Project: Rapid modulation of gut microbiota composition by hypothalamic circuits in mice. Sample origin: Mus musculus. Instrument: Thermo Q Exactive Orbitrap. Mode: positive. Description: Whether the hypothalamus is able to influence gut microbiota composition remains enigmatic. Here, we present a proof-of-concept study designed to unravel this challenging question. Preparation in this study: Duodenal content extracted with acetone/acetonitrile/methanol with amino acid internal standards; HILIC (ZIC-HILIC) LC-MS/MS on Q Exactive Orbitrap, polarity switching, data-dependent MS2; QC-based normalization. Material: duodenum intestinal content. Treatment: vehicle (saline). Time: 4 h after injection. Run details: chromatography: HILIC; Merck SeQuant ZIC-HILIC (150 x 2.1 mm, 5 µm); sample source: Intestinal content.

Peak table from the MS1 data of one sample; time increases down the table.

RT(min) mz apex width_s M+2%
10.80 130.123 1.6e5 32 -
10.80 79.984 1.5e5 26 -
10.80 79.996 1.0e5 26 -
10.85 150.076 8.0e5 29 -
10.85 177.102 5.4e5 35 -
10.85 164.092 4.9e5 29 -
10.85 79.994 2.7e5 26 -
10.85 103.087 2.0e5 22 -
10.85 180.087 1.4e5 22 -
10.85 122.962 1.3e5 16 -
10.91 267.110 7.5e5 16 -
10.91 60.081 2.2e5 16 -
10.91 81.033 8.7e4 16 -
10.91 233.078 7.7e4 32 -
10.96 165.973 1.1e6 13 -
10.96 157.097 3.0e5 16 -
10.96 156.102 2.7e5 22 -
10.96 172.133 2.2e5 29 -
10.96 190.090 1.9e5 22 -
10.96 176.107 1.3e5 22 -
10.96 160.079 9.2e4 13 -
11.01 141.066 1.3e6 13 -
11.01 148.004 8.3e5 13 -
11.01 310.176 7.2e5 19 -
11.01 67.042 5.5e5 131 -
11.01 275.160 5.4e5 10 -
11.01 143.081 4.3e5 13 -
11.01 146.165 3.9e5 29 -
11.01 139.086 1.5e5 25 -
11.01 156.077 7.2e4 19 -
11.07 215.069 1.5e6 9 -
11.07 70.065 1.3e6 16 -
11.07 152.022 6.8e5 13 -
11.07 128.071 5.8e5 38 -
11.07 126.055 4.3e5 35 -
11.07 131.081 4.1e5 10 -
11.07 129.105 3.7e5 16 -
11.07 86.060 3.6e5 35 -
11.07 142.086 3.3e5 38 -
11.07 88.112 2.6e5 38 -
11.07 118.075 2.5e5 29 -
11.07 147.076 2.5e5 13 -
11.07 206.117 2.3e5 25 -
11.07 114.055 1.7e5 16 -
11.07 101.071 1.4e5 19 -
11.07 153.066 1.4e5 19 -
11.07 111.055 1.2e5 19 -
11.07 97.076 1.2e5 16 -
11.07 502.498 1.1e5 38 -
11.07 140.082 1.1e5 57 -
11.07 81.025 6.7e4 13 -
11.12 688.155 8.8e5 13 -
11.12 215.139 8.6e5 9 -
11.12 204.134 6.7e5 19 -
11.12 83.058 4.3e5 28 -
11.12 203.139 4.3e5 13 -
11.12 144.065 3.1e5 9 -
11.12 502.261 2.7e5 19 -
11.12 138.049 2.6e5 13 -
11.12 347.192 2.5e5 19 -
11.12 333.176 2.3e5 25 -
11.12 75.057 2.1e5 28 -
11.12 108.057 2.0e5 32 -
11.12 144.081 1.7e5 22 -
11.12 171.113 8.8e4 16 -
11.17 64.016 1.7e6 25 -
11.17 242.158 1.1e6 25 -
11.17 213.123 1.0e6 19 -
11.17 107.065 4.2e5 9 -
11.17 758.569 3.6e5 22 -
11.17 520.509 3.5e5 51 -
11.17 124.073 3.2e5 25 -
11.17 93.059 3.1e5 12 -
11.17 60.081 2.8e5 25 -
11.17 78.067 2.0e5 16 -
11.17 440.336 2.0e5 51 -
11.17 786.598 1.9e5 22 -
11.17 242.151 1.6e5 28 -
11.22 111.092 1.9e6 22 -
11.22 90.033 1.6e6 16 -
11.22 90.050 1.0e6 19 -
11.22 145.097 6.0e5 12 -
11.22 182.985 3.3e5 35 -
11.22 141.102 3.2e5 25 -
11.22 201.123 3.1e5 22 -
11.22 112.089 2.7e5 19 -
11.22 521.512 2.4e5 35 -
11.22 185.128 2.2e5 28 -
11.22 243.170 2.1e5 22 -
11.22 92.002 2.1e5 25 -
11.22 160.097 1.9e5 41 -
11.22 329.324 1.9e5 108 -
11.27 87.078 1.5e6 12 -
11.27 110.060 1.6e5 35 -
11.27 109.076 1.3e5 41 -
11.33 175.107 5.0e5 22 -
11.33 249.155 2.3e5 19 -
11.33 374.203 1.3e5 28 -
11.33 82.053 9.5e4 137 -
11.43 74.096 1.4e6 19 -
11.43 188.128 9.4e5 13 -
11.43 215.139 1.7e5 29 -
11.48 84.044 5.5e5 10 -
11.48 114.091 1.5e5 58 -
11.48 81.064 7.4e4 118 -
11.54 118.061 1.6e6 13 -
11.54 122.071 1.4e6 16 -
11.54 144.048 5.9e5 13 -
11.54 156.964 3.7e5 13 -
11.54 114.062 2.5e5 29 -
11.54 105.035 1.5e5 22 -
11.59 577.999 1.7e6 10 -
11.59 240.967 1.6e6 16 -
11.59 134.019 1.6e6 19 -
11.59 308.954 1.5e6 16 -
11.59 64.014 1.2e6 13 -
11.59 64.018 1.0e6 10 -
11.59 376.942 1.0e6 16 -
11.59 64.018 1.0e6 22 -
11.59 65.013 9.5e5 16 -
11.59 64.003 6.4e5 16 -
11.59 90.974 5.8e5 16 -
11.59 90.980 3.4e5 10 -
11.59 146.019 3.4e5 19 -
11.59 135.003 2.8e5 19 -
11.59 216.923 2.1e5 19 -
11.59 648.891 2.1e5 13 -
11.59 90.954 2.1e5 19 -
11.59 64.020 1.9e5 10 -
11.59 146.165 1.7e5 38 -
11.59 132.009 1.5e5 19 -
11.59 121.974 1.3e5 19 -
11.59 780.554 8.6e4 29 -
11.59 92.037 7.9e4 67 -
11.59 243.941 7.5e4 22 -
11.59 284.910 7.4e4 19 -
11.64 634.876 1.9e6 16 -
11.64 702.863 1.4e6 16 -
11.64 199.991 1.4e6 16 -
11.64 370.052 1.3e6 13 -
11.64 348.070 1.2e6 22 -
11.64 106.039 1.1e6 19 -
11.64 392.034 1.0e6 13 -
11.64 64.018 9.9e5 10 -
11.64 770.851 9.8e5 16 -
11.64 645.986 9.6e5 10 -
11.64 129.066 8.7e5 13 -
11.64 444.929 6.9e5 16 -
11.64 105.046 6.7e5 16 -
11.64 838.838 5.4e5 16 -
11.64 226.940 4.7e5 16 -
11.64 781.961 4.7e5 10 -
11.64 460.022 4.7e5 16 -
11.64 512.917 4.6e5 16 -
11.64 528.009 3.5e5 13 -
11.64 105.071 3.3e5 26 -
11.64 580.904 3.0e5 16 -
11.64 82.026 2.9e5 19 -
11.64 549.990 2.0e5 13 -
11.64 64.020 1.8e5 13 -
11.64 158.955 1.8e5 19 -
11.64 176.066 1.7e5 19 -
11.64 173.030 1.5e5 13 -
11.64 64.021 1.3e5 13 -
11.64 227.042 1.1e5 16 -
11.64 105.050 9.2e4 16 -
11.64 148.935 8.4e4 19 -
11.64 405.968 6.6e4 19 -
11.70 105.039 9.3e5 19 -
11.70 76.039 7.4e5 41 -
11.70 64.002 5.5e5 16 -
11.70 92.981 3.6e5 19 -
11.70 114.062 3.4e5 29 -
11.70 158.911 1.7e5 19 -
11.70 337.981 1.5e5 19 -
11.70 133.000 1.3e5 16 -
11.75 242.925 1.8e5 22 -
11.75 204.036 1.6e5 19 -
11.75 174.938 1.6e5 22 -
11.75 132.113 1.2e5 10 -
11.75 175.954 8.6e4 16 -
11.80 230.096 1.5e6 13 -
11.80 325.043 5.8e5 10 -
11.80 347.025 5.7e5 10 -
11.80 342.069 3.2e5 10 -
11.80 217.105 1.2e5 32 -
11.80 106.951 9.8e4 38 -
11.80 115.050 9.4e4 54 -
11.80 168.091 5.8e4 54 -
11.80 87.100 5.2e4 13 -
11.86 74.096 1.0e6 13 -
11.86 83.058 4.4e5 48 -
11.86 171.076 2.2e5 13 -
11.86 140.068 1.6e5 26 -
11.86 239.014 8.9e4 22 -
11.86 101.071 6.3e4 99 -
11.91 77.043 1.9e6 19 -
11.91 76.041 4.1e5 19 -
11.91 78.044 3.9e5 19 -
11.91 77.036 3.4e5 19 -
